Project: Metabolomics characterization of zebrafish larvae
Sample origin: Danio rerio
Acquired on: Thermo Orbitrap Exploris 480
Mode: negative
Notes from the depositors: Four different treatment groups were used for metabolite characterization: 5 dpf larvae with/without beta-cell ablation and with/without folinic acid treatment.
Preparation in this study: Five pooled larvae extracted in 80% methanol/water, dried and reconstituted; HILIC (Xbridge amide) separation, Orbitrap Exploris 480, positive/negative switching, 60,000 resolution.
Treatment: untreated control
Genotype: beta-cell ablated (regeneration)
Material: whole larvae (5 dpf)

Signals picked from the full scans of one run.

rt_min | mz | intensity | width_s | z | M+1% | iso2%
1.87 | 260.023 | 2.5e6 | 4 | 1 | 10 | 4
1.87 | 248.080 | 1.5e6 | 4 | 2 | 30 | -
1.87 | 363.023 | 1.2e6 | 5 | - | - | -
1.87 | 339.164 | 1.0e6 | 3 | 1 | 20 | -
1.87 | 292.029 | 8.0e5 | 5 | - | - | -
1.87 | 283.110 | 7.9e5 | 3 | 1 | 14 | -
1.88 | 465.304 | 7.7e5 | 6 | 1 | 34 | -
1.91 | 341.179 | 3.2e6 | 6 | 1 | 17 | 5
1.91 | 434.237 | 2.9e6 | 6 | 1 | 29 | 4
1.92 | 509.331 | 7.9e6 | 8 | 1 | 33 | 5
1.92 | 327.164 | 4.0e6 | 5 | 1 | 16 | -
1.92 | 408.221 | 3.4e6 | 5 | 1 | 25 | 3
1.92 | 412.253 | 1.3e6 | 4 | 1 | 26 | -
1.92 | 418.300 | 8.7e5 | 6 | 1 | 21 | -
1.93 | 362.237 | 2.5e6 | 6 | 1 | 24 | 4
1.93 | 348.221 | 2.2e6 | 6 | 1 | 20 | -
1.93 | 360.221 | 2.0e6 | 6 | 1 | 19 | -
1.93 | 369.980 | 1.6e6 | 4 | 1 | 6 | -
1.93 | 157.901 | 1.6e6 | 6 | - | - | -
1.93 | 388.253 | 7.2e5 | 6 | 1 | 24 | -
1.93 | 386.237 | 6.9e5 | 4 | 1 | 23 | -
1.93 | 376.253 | 6.1e5 | 5 | 1 | 18 | -
1.94 | 313.148 | 6.3e6 | 6 | 1 | 18 | 4
1.94 | 354.174 | 3.4e6 | 6 | 1 | 19 | 4
1.94 | 346.206 | 1.2e6 | 6 | 1 | 20 | 5
1.94 | 358.206 | 1.0e6 | 6 | 1 | 20 | -
1.94 | 344.190 | 9.2e5 | 6 | 1 | 16 | -
1.97 | 93.009 | 1.2e6 | 9 | - | - | -
1.98 | 299.132 | 8.5e6 | 4 | 1 | 16 | 4
1.98 | 320.190 | 7.1e6 | 6 | 1 | 18 | 4
1.98 | 318.175 | 6.1e6 | 6 | 1 | 17 | 4
1.98 | 334.206 | 5.1e6 | 6 | 1 | 18 | 3
1.98 | 332.190 | 4.5e6 | 6 | 1 | 18 | 5
1.98 | 330.174 | 3.2e6 | 6 | 1 | 16 | 4
1.98 | 328.158 | 2.3e6 | 4 | 1 | 20 | 4
2.00 | 306.175 | 7.7e6 | 5 | 1 | 14 | 5
2.00 | 244.029 | 7.5e6 | 5 | 1 | 9 | 5
2.00 | 304.159 | 2.7e6 | 6 | 1 | 13 | 5
2.00 | 330.138 | 2.2e6 | 4 | 1 | 18 | 6
2.00 | 311.186 | 7.1e5 | 6 | 1 | 23 | -
2.01 | 292.159 | 4.0e6 | 6 | 1 | 13 | 5
2.01 | 112.986 | 3.4e6 | 5 | 1 | 2 | -
2.01 | 126.905 | 3.4e6 | 5 | - | - | -
2.01 | 226.830 | 2.4e6 | 6 | - | - | -
2.01 | 285.117 | 1.9e6 | 6 | 1 | 15 | 5
2.01 | 515.305 | 1.6e6 | 10 | 1 | 33 | -
2.01 | 290.143 | 1.1e6 | 6 | 1 | 16 | 6
2.01 | 380.714 | 1.1e6 | 4 | - | - | -
2.01 | 85.004 | 6.5e5 | 19 | - | - | -
2.01 | 116.929 | 6.2e5 | 4 | - | - | -
2.01 | 865.502 | 6.1e5 | 8 | 1 | 61 | 25
2.02 | 145.963 | 3.8e6 | 74 | - | - | -
2.04 | 93.009 | 9.9e5 | 11 | - | - | -
2.06 | 400.180 | 1.1e7 | 6 | 1 | 21 | 4
2.06 | 276.128 | 3.1e6 | 7 | 1 | 14 | 6
2.06 | 447.134 | 9.4e5 | 5 | 1 | 26 | -
2.07 | 250.014 | 3.4e7 | 6 | 1 | 6 | 4
2.07 | 215.013 | 7.8e6 | 6 | 1 | 8 | 5
2.07 | 278.143 | 4.7e6 | 7 | 1 | 12 | 4
2.07 | 246.985 | 1.7e6 | 6 | 1 | 7 | 9
2.07 | 357.101 | 1.3e6 | 6 | - | - | -
2.09 | 274.112 | 3.8e6 | 6 | 1 | 13 | 5
2.09 | 126.905 | 1.5e6 | 4 | - | - | -
2.09 | 341.143 | 8.8e5 | 6 | 1 | 18 | 4
2.11 | 231.549 | 8.9e5 | 5 | 2 | 23 | -
2.12 | 327.233 | 1.3e7 | 6 | 1 | 25 | 3
2.12 | 199.007 | 3.0e6 | 5 | 1 | 9 | 4
2.12 | 264.128 | 2.4e6 | 6 | 1 | 12 | 5
2.12 | 262.112 | 1.5e6 | 6 | 1 | 14 | 5
2.12 | 239.129 | 1.2e6 | 5 | 1 | 16 | -
2.12 | 85.004 | 7.1e5 | 20 | - | - | -
2.13 | 301.217 | 2.2e6 | 6 | 1 | 20 | 3
2.13 | 116.929 | 8.4e5 | 12 | - | - | -
2.13 | 254.982 | 7.4e5 | 7 | 1 | 7 | -
2.13 | 350.201 | 6.5e5 | 8 | 1 | 22 | -
2.14 | 171.012 | 8.3e5 | 6 | 1 | 17 | -
2.14 | 320.154 | 8.0e5 | 6 | 1 | 15 | -
2.15 | 250.112 | 2.5e6 | 6 | 1 | 10 | 5
2.15 | 327.127 | 2.5e6 | 6 | 1 | 18 | -
2.15 | 277.181 | 1.6e6 | 5 | 1 | 21 | -
2.17 | 309.171 | 1.9e6 | 11 | 1 | 18 | -
2.18 | 172.007 | 2.0e7 | 6 | 1 | 6 | 4
2.18 | 249.150 | 1.2e6 | 6 | 1 | 15 | -
2.18 | 318.138 | 1.1e6 | 6 | 1 | 17 | -
2.19 | 248.096 | 2.8e6 | 8 | - | - | -
2.19 | 269.212 | 2.1e6 | 6 | 1 | 18 | -
2.19 | 279.233 | 1.7e6 | 9 | 1 | 20 | -
2.19 | 227.202 | 1.6e6 | 8 | 1 | 14 | -
2.19 | 297.244 | 1.5e6 | 8 | - | - | -
2.19 | 384.149 | 7.1e5 | 5 | 1 | 20 | -
2.20 | 293.176 | 2.0e7 | 6 | 1 | 20 | 2
2.20 | 605.406 | 2.4e6 | 7 | 1 | 36 | 7
2.20 | 221.155 | 1.1e6 | 6 | 1 | 14 | -
2.20 | 253.123 | 6.9e5 | 6 | 1 | 24 | -
2.20 | 299.202 | 6.4e5 | 6 | 1 | 22 | -
2.21 | 236.105 | 1.9e6 | 6 | 1 | 14 | -
2.22 | 134.895 | 1.5e6 | 17 | - | - | -
2.22 | 153.473 | 1.1e6 | 6 | 2 | 12 | -
2.22 | 311.223 | 8.0e5 | 6 | 1 | 23 | -
2.22 | 372.053 | 7.7e5 | 6 | 1 | 16 | -
2.22 | 189.052 | 6.5e5 | 5 | - | - | -
2.23 | 255.233 | 1.3e7 | 10 | 1 | 17 | 1
2.23 | 329.047 | 2.6e6 | 6 | 1 | 13 | 8
2.23 | 334.169 | 9.0e5 | 5 | 1 | 15 | -
2.23 | 241.181 | 8.2e5 | 5 | 1 | 18 | -
2.23 | 375.052 | 7.1e5 | 5 | 1 | 13 | 8
2.23 | 325.202 | 7.0e5 | 7 | 1 | 21 | -
2.25 | 374.245 | 6.0e6 | 5 | 1 | 23 | 2
2.25 | 417.251 | 4.4e6 | 6 | 1 | 25 | 3
2.25 | 281.249 | 3.0e6 | 18 | 1 | 20 | -
2.25 | 420.250 | 2.5e6 | 6 | 1 | 23 | 4
2.25 | 343.170 | 1.2e6 | 7 | 1 | 28 | -
2.25 | 171.139 | 1.1e6 | 5 | 1 | 15 | -
2.25 | 294.138 | 1.1e6 | 4 | 1 | 12 | -
2.25 | 267.091 | 1.1e6 | 4 | 1 | 9 | -
2.25 | 434.266 | 9.4e5 | 5 | 1 | 19 | -
2.25 | 298.239 | 8.0e5 | 9 | 1 | 16 | -
2.25 | 336.185 | 7.1e5 | 10 | 1 | 17 | -
2.25 | 271.228 | 6.1e5 | 5 | 1 | 16 | -
2.27 | 531.299 | 7.2e7 | 5 | 1 | 31 | 6
2.27 | 313.112 | 2.5e6 | 5 | 1 | 19 | 9
2.27 | 534.299 | 9.7e5 | 5 | 1 | 23 | -
2.27 | 313.079 | 7.2e5 | 5 | 1 | 27 | 15
2.28 | 239.060 | 1.5e6 | 5 | - | - | -
2.28 | 437.241 | 1.2e6 | 6 | 1 | 21 | 4
2.28 | 247.044 | 7.6e5 | 5 | - | - | -
2.28 | 223.028 | 6.5e5 | 5 | - | - | -
2.29 | 197.118 | 1.0e6 | 5 | 1 | 15 | -
2.30 | 161.914 | 9.7e5 | 7 | - | - | -
2.30 | 157.123 | 8.7e5 | 4 | 1 | 7 | -
2.33 | 117.046 | 6.1e6 | 5 | 1 | 8 | -
2.33 | 253.145 | 1.1e6 | 6 | 1 | 16 | -
2.33 | 254.049 | 7.0e5 | 5 | 1 | 11 | -
2.34 | 878.497 | 4.1e6 | 7 | 1 | 59 | -
2.34 | 491.208 | 9.4e5 | 8 | 1 | 34 | -
2.36 | 129.056 | 5.4e6 | 6 | 1 | 7 | -
2.36 | 206.082 | 1.6e6 | 6 | 1 | 13 | -
2.36 | 222.081 | 1.2e6 | 6 | 1 | 9 | 4
2.37 | 381.192 | 3.8e6 | 5 | 1 | 22 | 3
2.37 | 143.108 | 1.5e6 | 5 | 1 | 12 | -
2.37 | 213.150 | 7.5e5 | 6 | 1 | 12 | -
2.37 | 389.218 | 7.2e5 | 9 | - | - | -
2.38 | 880.510 | 1.7e6 | 9 | - | - | -
2.39 | 219.031 | 1.4e6 | 5 | - | - | -
2.39 | 233.046 | 1.1e6 | 5 | 1 | 4 | -
2.40 | 299.096 | 1.6e6 | 5 | 1 | 15 | 5
2.40 | 242.049 | 1.2e6 | 5 | 1 | 11 | 3
2.43 | 93.009 | 1.5e6 | 56 | - | - | -
2.44 | 145.963 | 2.9e6 | 3 | - | - | -
2.45 | 228.034 | 9.7e6 | 5 | 1 | 9 | 4
2.45 | 103.040 | 2.0e6 | 3 | - | - | -
2.46 | 266.107 | 7.3e5 | 6 | 1 | 13 | -
2.50 | 151.034 | 6.8e7 | 7 | 1 | 8 | 5
2.50 | 117.046 | 2.3e7 | 7 | 1 | 8 | -
2.50 | 197.039 | 1.7e6 | 7 | 1 | 8 | 5
2.50 | 183.066 | 1.1e6 | 6 | 1 | 11 | -
2.51 | 807.501 | 1.1e6 | 7 | - | - | -
2.53 | 194.039 | 1.2e6 | 7 | 1 | 7 | 4
2.53 | 187.010 | 9.5e5 | 6 | - | - | -
2.53 | 290.107 | 7.5e5 | 6 | 1 | 14 | -
2.54 | 300.996 | 6.8e6 | 4 | 1 | 10 | 8
2.54 | 881.518 | 4.9e6 | 6 | 1 | 53 | -
2.54 | 806.497 | 2.4e6 | 7 | - | - | -
2.54 | 855.502 | 2.3e6 | 6 | 1 | 49 | -
2.54 | 361.187 | 1.7e6 | 4 | 1 | 16 | -
2.54 | 264.091 | 1.2e6 | 8 | 1 | 10 | -
2.54 | 257.006 | 1.2e6 | 4 | 1 | 9 | -
2.54 | 832.513 | 8.3e5 | 8 | 1 | 60 | -
2.54 | 171.103 | 6.8e5 | 15 | 1 | 18 | -
2.55 | 208.065 | 4.8e6 | 5 | 1 | 8 | 5
2.56 | 115.040 | 2.0e6 | 5 | 1 | 6 | -
2.59 | 145.963 | 3.3e6 | 44 | - | - | -
2.59 | 285.080 | 1.6e6 | 5 | 1 | 16 | 5
2.62 | 547.295 | 1.1e6 | 4 | 1 | 33 | 7
2.62 | 857.517 | 8.9e5 | 6 | 1 | 48 | -
2.62 | 288.929 | 8.3e5 | 4 | 1 | 12 | -
2.62 | 379.015 | 6.3e5 | 3 | 1 | 14 | -
2.62 | 179.035 | 6.1e5 | 5 | 1 | 10 | -
2.65 | 213.063 | 3.7e6 | 5 | 1 | 9 | -
2.65 | 347.171 | 8.9e5 | 7 | 1 | 17 | 4
2.69 | 883.534 | 5.4e6 | 10 | 1 | 50 | -
2.69 | 80.917 | 3.7e6 | 4 | - | - | -
2.69 | 216.063 | 3.4e6 | 6 | 1 | 8 | 1
2.69 | 78.919 | 3.1e6 | 5 | - | - | -
2.69 | 271.065 | 2.9e6 | 3 | 1 | 13 | 5
2.69 | 196.000 | 2.4e6 | 4 | 2 | 16 | -
2.69 | 230.078 | 2.0e6 | 5 | 1 | 8 | -
2.69 | 178.844 | 1.8e6 | 4 | - | - | -
2.69 | 180.842 | 1.7e6 | 4 | - | - | -
2.69 | 189.004 | 1.5e6 | 7 | - | - | -
2.69 | 222.765 | 9.9e5 | 6 | - | - | -
2.69 | 270.928 | 8.6e5 | 4 | 1 | 6 | -
2.69 | 268.930 | 8.3e5 | 5 | - | - | -
2.69 | 224.763 | 8.1e5 | 5 | - | - | -
2.70 | 283.264 | 7.4e6 | 16 | 1 | 20 | 2
2.70 | 246.992 | 3.3e6 | 4 | 1 | 9 | 4
2.70 | 242.176 | 2.4e6 | 3 | 1 | 14 | -
2.70 | 329.190 | 1.2e6 | 8 | 1 | 17 | 4
2.70 | 169.850 | 1.1e6 | 9 | - | - | -
2.70 | 167.852 | 7.2e5 | 9 | - | - | -
2.71 | 834.529 | 4.8e6 | 13 | 1 | 50 | -
2.74 | 121.030 | 6.4e6 | 4 | 1 | 7 | -
2.74 | 181.000 | 1.6e6 | 21 | 1 | 7 | -
2.74 | 194.049 | 6.5e5 | 4 | 1 | 8 | -
2.77 | 231.124 | 7.4e5 | 3 | 1 | 12 | -
2.78 | 244.029 | 1.2e6 | 4 | 1 | 10 | 4
2.79 | 258.044 | 2.5e6 | 4 | 1 | 11 | 5
2.79 | 101.024 | 1.1e6 | 4 | 1 | 5 | -
2.79 | 333.156 | 8.5e5 | 4 | 1 | 16 | -
2.80 | 285.055 | 1.5e7 | 4 | 1 | 12 | 4
2.80 | 243.045 | 1.2e6 | 4 | 1 | 10 | -
2.80 | 232.058 | 1.2e6 | 4 | 1 | 6 | -
2.80 | 229.058 | 1.1e6 | 4 | 1 | 7 | -
2.80 | 836.538 | 8.6e5 | 20 | 1 | 28 | -
2.80 | 186.052 | 6.8e5 | 4 | - | - | -
2.82 | 397.187 | 4.2e6 | 4 | 1 | 20 | 4
2.82 | 258.102 | 1.8e6 | 5 | 2 | 26 | -
2.82 | 460.155 | 1.8e6 | 4 | 1 | 23 | 3
2.82 | 238.092 | 9.6e5 | 7 | - | - | -
2.84 | 131.071 | 2.7e6 | 5 | 1 | 7 | -
2.84 | 288.055 | 8.3e5 | 4 | 1 | 9 | -
2.85 | 305.161 | 3.2e6 | 4 | 1 | 15 | 2
2.86 | 251.094 | 1.9e6 | 4 | 2 | 24 | -
2.86 | 885.547 | 1.7e6 | 25 | 1 | 51 | -
2.86 | 278.061 | 1.2e6 | 3 | 1 | 12 | -
2.86 | 530.789 | 8.3e5 | 5 | - | - | -
2.86 | 530.288 | 7.1e5 | 3 | - | - | -
2.86 | 359.092 | 6.6e5 | 3 | 1 | 16 | -
2.86 | 503.196 | 6.2e5 | 3 | 1 | 23 | -
2.87 | 185.009 | 6.5e6 | 51 | 1 | 8 | 1
2.87 | 80.917 | 1.1e6 | 3 | - | - | -
2.87 | 141.019 | 9.6e5 | 4 | 1 | 6 | -
2.87 | 282.946 | 9.1e5 | 3 | 1 | 8 | 100
2.88 | 358.017 | 6.5e6 | 4 | 1 | 12 | 8
2.88 | 617.273 | 2.4e6 | 3 | 1 | 34 | -
2.88 | 244.086 | 1.5e6 | 3 | 2 | 24 | -
2.88 | 178.066 | 1.4e6 | 4 | 1 | 5 | -
2.88 | 552.273 | 9.9e5 | 4 | 1 | 36 | -
2.88 | 193.100 | 8.3e5 | 5 | 1 | 10 | -
2.88 | 188.083 | 7.4e5 | 4 | 1 | 10 | -
2.88 | 85.030 | 6.8e5 | 6 | - | - | -
2.89 | 609.331 | 4.4e6 | 3 | 1 | 34 | 9
2.89 | 331.072 | 2.1e6 | 3 | 1 | 12 | 5
2.89 | 524.278 | 2.0e6 | 3 | 1 | 28 | -
2.89 | 612.330 | 1.8e6 | 4 | 1 | 40 | 10
2.89 | 343.072 | 1.4e6 | 4 | 1 | 20 | -
2.89 | 626.346 | 1.0e6 | 4 | 1 | 32 | 10
2.89 | 237.079 | 9.7e5 | 4 | 2 | 23 | -
2.89 | 583.315 | 9.1e5 | 3 | 1 | 31 | -
2.89 | 619.289 | 7.4e5 | 3 | 1 | 31 | -
2.89 | 496.268 | 7.0e5 | 4 | 1 | 26 | 57
2.90 | 218.068 | 1.4e6 | 5 | 1 | 10 | -
2.91 | 369.130 | 1.2e6 | 8 | 1 | 16 | 3
2.93 | 178.051 | 1.3e7 | 13 | 1 | 10 | 1
3.01 | 90.019 | 7.1e5 | 5 | - | - | -
3.02 | 116.929 | 9.4e5 | 10 | - | - | -
3.05 | 293.078 | 1.5e6 | 15 | 1 | 15 | -
3.06 | 90.019 | 9.1e5 | 6 | - | - | -
3.10 | 117.056 | 6.5e5 | 5 | - | - | -
3.11 | 116.929 | 1.0e6 | 14 | - | - | -
3.11 | 90.019 | 9.9e5 | 6 | - | - | -
3.11 | 87.009 | 6.4e5 | 10 | - | - | -
3.19 | 90.019 | 8.8e5 | 3 | - | - | -
3.21 | 85.004 | 6.4e5 | 11 | - | - | -
3.24 | 170.997 | 8.1e5 | 19 | 1 | 4 | -
3.28 | 103.040 | 2.7e6 | 61 | - | - | -
3.29 | 117.056 | 7.1e5 | 12 | - | - | -
3.32 | 185.028 | 2.6e6 | 47 | 1 | 8 | -
3.32 | 94.981 | 9.3e5 | 12 | - | - | -
3.32 | 299.008 | 6.9e5 | 16 | 1 | 8 | -
3.36 | 85.004 | 6.4e5 | 14 | - | - | -
3.39 | 136.040 | 7.8e5 | 13 | 1 | 7 | -
3.39 | 116.929 | 7.6e5 | 7 | - | - | -
3.44 | 117.056 | 7.1e5 | 9 | - | - | -
3.47 | 93.009 | 1.1e6 | 31 | - | - | -
3.49 | 117.056 | 7.2e5 | 4 | - | - | -
3.52 | 217.035 | 2.1e6 | 30 | 1 | 8 | -
3.53 | 252.088 | 6.1e6 | 14 | 1 | 13 | 1
3.53 | 253.012 | 3.6e6 | 19 | 1 | 11 | 33
3.53 | 271.023 | 1.9e6 | 20 | 1 | 9 | 33
3.53 | 254.991 | 1.6e6 | 12 | 1 | 10 | 31
3.53 | 181.051 | 1.4e6 | 54 | 1 | 11 | -
3.53 | 211.061 | 1.2e6 | 14 | 1 | 8 | -
3.53 | 240.994 | 1.2e6 | 20 | - | - | -
3.53 | 191.020 | 8.0e5 | 24 | 1 | 8 | -
3.53 | 116.929 | 8.0e5 | 9 | - | - | -
3.55 | 99.009 | 9.0e5 | 22 | 1 | 6 | -
3.62 | 602.302 | 1.1e6 | 12 | 1 | 31 | 31
3.62 | 362.101 | 8.4e5 | 18 | - | - | -
3.65 | 92.928 | 8.7e5 | 13 | - | - | -
3.66 | 238.996 | 3.9e6 | 20 | 1 | 8 | -
3.66 | 556.318 | 1.6e6 | 11 | - | - | -
3.66 | 376.080 | 9.2e5 | 17 | - | - | -
3.67 | 134.895 | 4.7e6 | 17 | - | - | -
3.67 | 136.892 | 1.6e6 | 14 | - | - | -
3.67 | 221.087 | 7.0e5 | 29 | - | - | -
3.67 | 208.935 | 6.6e5 | 7 | - | - | -
3.69 | 93.009 | 7.3e5 | 16 | - | - | -
3.74 | 558.334 | 1.5e6 | 7 | 1 | 30 | 33
3.78 | 530.302 | 4.5e6 | 12 | 1 | 28 | 34
3.89 | 85.004 | 6.7e5 | 10 | - | - | -
3.89 | 92.928 | 6.7e5 | 13 | - | - | -
3.90 | 124.991 | 1.3e6 | 7 | - | - | -
3.90 | 256.061 | 1.2e6 | 23 | 1 | 10 | -
3.90 | 99.009 | 1.0e6 | 14 | - | - | -
3.93 | 252.088 | 7.1e6 | 10 | 1 | 13 | 1
3.93 | 222.077 | 6.5e6 | 17 | 1 | 11 | -
3.93 | 220.084 | 5.9e6 | 29 | - | - | -
3.93 | 340.104 | 5.0e6 | 25 | 1 | 17 | 3
3.93 | 480.310 | 4.7e6 | 7 | 1 | 25 | 4
3.93 | 203.020 | 1.7e6 | 17 | - | - | -
3.93 | 292.069 | 1.7e6 | 18 | - | - | -
3.93 | 293.078 | 1.6e6 | 7 | 1 | 14 | 2
3.93 | 175.025 | 1.1e6 | 37 | - | - | -
3.93 | 288.065 | 7.7e5 | 9 | 1 | 15 | 33
3.94 | 181.000 | 9.0e5 | 16 | - | - | -
3.97 | 117.028 | 2.3e6 | 16 | - | - | -
3.97 | 452.278 | 1.6e6 | 9 | 1 | 20 | 5
4.01 | 85.004 | 7.4e5 | 5 | - | - | -
4.03 | 93.009 | 1.1e6 | 11 | - | - | -
4.05 | 218.068 | 1.6e6 | 16 | - | - | -
4.05 | 241.119 | 9.9e5 | 22 | 1 | 12 | -
4.05 | 278.090 | 7.3e5 | 20 | 1 | 18 | -
4.05 | 166.103 | 6.9e5 | 16 | - | - | -
4.16 | 85.004 | 6.2e5 | 8 | - | - | -
4.32 | 93.009 | 1.2e6 | 17 | - | - | -
4.35 | 85.004 | 6.5e5 | 5 | 1 | 3 | -
4.36 | 834.508 | 1.1e6 | 20 | 1 | 54 | 16
4.39 | 234.063 | 2.6e7 | 12 | 1 | 10 | 1
4.39 | 469.134 | 7.1e5 | 10 | - | - | -
4.39 | 270.040 | 6.2e5 | 12 | 1 | 10 | 32
4.43 | 160.935 | 1.8e6 | 19 | - | - | -
4.45 | 589.176 | 1.4e6 | 9 | 1 | 28 | 5
4.45 | 529.155 | 1.1e6 | 9 | 1 | 25 | -
4.47 | 294.084 | 4.0e7 | 29 | 1 | 12 | -
4.47 | 330.061 | 8.1e5 | 16 | 1 | 14 | 36
4.48 | 103.040 | 5.3e6 | 43 | - | - | -
4.48 | 293.078 | 1.3e6 | 20 | - | - | -
4.48 | 99.009 | 7.8e5 | 7 | - | - | -
4.48 | 116.929 | 6.6e5 | 16 | - | - | -
4.50 | 145.963 | 3.3e6 | 74 | - | - | -
4.50 | 85.004 | 8.9e5 | 50 | - | - | -
4.51 | 93.009 | 1.3e6 | 16 | - | - | -
4.55 | 226.996 | 6.2e6 | 37 | 1 | 7 | 33
4.55 | 80.965 | 6.8e5 | 3 | - | - | -
4.61 | 346.046 | 1.3e6 | 9 | - | - | -
4.65 | 93.009 | 8.5e5 | 3 | - | - | -
4.67 | 110.976 | 1.9e6 | 9 | - | - | -
4.67 | 80.965 | 1.7e6 | 9 | - | - | -
4.67 | 406.067 | 1.2e6 | 7 | 1 | 14 | -
4.73 | 93.009 | 9.5e5 | 6 | - | - | -
4.74 | 99.009 | 7.1e5 | 13 | - | - | -
4.89 | 151.071 | 3.6e6 | 16 | - | - | -
4.98 | 145.963 | 3.1e6 | 31 | - | - | -
4.98 | 131.035 | 1.2e6 | 13 | 1 | 6 | -
4.98 | 280.105 | 6.7e5 | 27 | 1 | 13 | -
4.99 | 93.009 | 1.1e6 | 10 | - | - | -
5.06 | 93.009 | 1.0e6 | 8 | - | - | -
5.11 | 144.049 | 1.1e6 | 13 | - | - | -
5.19 | 93.009 | 1.1e6 | 7 | - | - | -
5.22 | 144.036 | 4.0e6 | 7 | - | - | -
5.25 | 144.036 | 4.5e6 | 12 | - | - | -
5.26 | 135.031 | 1.1e7 | 16 | 1 | 5 | -
5.30 | 93.009 | 1.3e6 | 3 | - | - | -
5.30 | 85.004 | 7.5e5 | 12 | - | - | -
5.39 | 294.084 | 1.1e7 | 22 | 1 | 11 | 1
5.39 | 92.035 | 8.6e5 | 3 | - | - | -
5.40 | 103.040 | 6.1e6 | 24 | 1 | 5 | 1
5.43 | 93.009 | 1.1e6 | 7 | - | - | -
5.48 | 85.004 | 6.3e5 | 7 | - | - | -
5.49 | 89.024 | 1.3e7 | 7 | - | - | -
5.50 | 531.171 | 8.7e5 | 17 | 1 | 26 | 4
5.51 | 243.062 | 1.3e6 | 22 | - | - | -
5.52 | 93.009 | 1.4e6 | 16 | - | - | -
5.53 | 234.063 | 1.2e7 | 26 | 1 | 10 | -
5.53 | 821.545 | 6.6e5 | 41 | 1 | 48 | -
5.58 | 89.024 | 1.5e7 | 7 | - | - | -
5.58 | 92.035 | 2.3e6 | 18 | - | - | -
5.64 | 89.024 | 1.4e7 | 5 | - | - | -
5.66 | 145.963 | 3.6e6 | 87 | - | - | -
5.66 | 237.076 | 6.5e5 | 20 | - | - | -
5.67 | 236.079 | 4.9e7 | 24 | 1 | 9 | 1
5.67 | 473.165 | 2.1e6 | 16 | 1 | 20 | -
5.67 | 189.041 | 7.1e5 | 17 | - | - | -
5.72 | 89.024 | 1.2e7 | 12 | - | - | -
5.72 | 92.034 | 1.9e6 | 7 | - | - | -
5.76 | 162.042 | 5.8e6 | 28 | - | - | -
5.81 | 151.026 | 4.4e6 | 17 | - | - | -
5.81 | 160.031 | 3.7e6 | 16 | - | - | -
5.81 | 183.016 | 2.7e6 | 16 | 1 | 5 | -
5.81 | 186.052 | 2.2e6 | 16 | 1 | 7 | -
5.81 | 173.047 | 8.2e5 | 26 | - | - | -
5.81 | 85.004 | 8.0e5 | 17 | - | - | -
5.81 | 209.080 | 6.9e5 | 10 | - | - | -
5.85 | 92.035 | 1.2e6 | 7 | - | - | -
5.89 | 187.098 | 3.7e6 | 12 | - | - | -
5.92 | 93.009 | 1.5e6 | 15 | 1 | 5 | -
5.95 | 92.035 | 1.0e6 | 12 | - | - | -
5.97 | 157.037 | 4.2e6 | 16 | 1 | 4 | 1
5.97 | 847.560 | 8.3e5 | 41 | 1 | 56 | -
